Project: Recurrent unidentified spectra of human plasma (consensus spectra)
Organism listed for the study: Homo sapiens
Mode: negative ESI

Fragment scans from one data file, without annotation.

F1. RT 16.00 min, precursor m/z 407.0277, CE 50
160.9769 (248), 227.0238 (125), 239.0238 (132), 241.0394 (59), 249.0445 (206), 265.0395 (139), 266.0108 (80), 267.0551 (999), 268.0583 (91), 295.0500 (232)

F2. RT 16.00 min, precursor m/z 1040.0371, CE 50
88.0415 (913), 93.0469 (342), 96.0102 (999), 113.0730 (686), 152.0726 (539), 159.0784 (596), 185.0577 (476), 190.0631 (654), 250.1206 (407), 376.1269 (582)

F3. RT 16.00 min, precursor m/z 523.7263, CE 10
514.7202 (25), 515.2206 (7), 523.7252 (999)

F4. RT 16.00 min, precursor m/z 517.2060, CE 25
174.9555 (22), 201.0372 (6), 242.9433 (5), 312.8939 (7), 387.9664 (12), 517.2048 (999)

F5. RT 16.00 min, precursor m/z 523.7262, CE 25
166.0624 (223), 184.0730 (999), 202.0836 (678), 413.1747 (263), 413.6761 (136), 422.1814 (111), 505.7142 (123), 514.7202 (524), 515.2210 (265), 523.7252 (668)

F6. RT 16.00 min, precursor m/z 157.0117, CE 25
89.0242 (999)

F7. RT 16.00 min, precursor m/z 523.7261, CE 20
184.0729 (134), 202.0835 (146), 318.9071 (23), 413.1743 (53), 505.7151 (43), 506.2167 (36), 514.7196 (349), 515.2213 (186), 515.7227 (64), 523.7249 (999)

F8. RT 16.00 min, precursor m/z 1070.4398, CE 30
224.0650 (45), 363.1282 (97), 398.1679 (55), 420.1497 (999), 421.1527 (88), 849.3386 (110)

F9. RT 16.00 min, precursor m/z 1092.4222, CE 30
224.0651 (235), 278.0756 (258), 398.1677 (931), 420.1497 (999), 442.1318 (410), 481.2060 (591), 524.2123 (718), 538.2269 (219), 581.2340 (254), 592.2375 (363)

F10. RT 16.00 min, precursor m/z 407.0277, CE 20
295.0500 (47), 339.0396 (999), 340.0431 (112)

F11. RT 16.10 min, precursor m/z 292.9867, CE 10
89.0239 (164), 112.9850 (95), 157.0112 (999), 224.9982 (77)

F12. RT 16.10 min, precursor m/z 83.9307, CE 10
82.9891 (8), 83.0248 (140), 83.0499 (13), 83.9305 (999), 84.0278 (5)
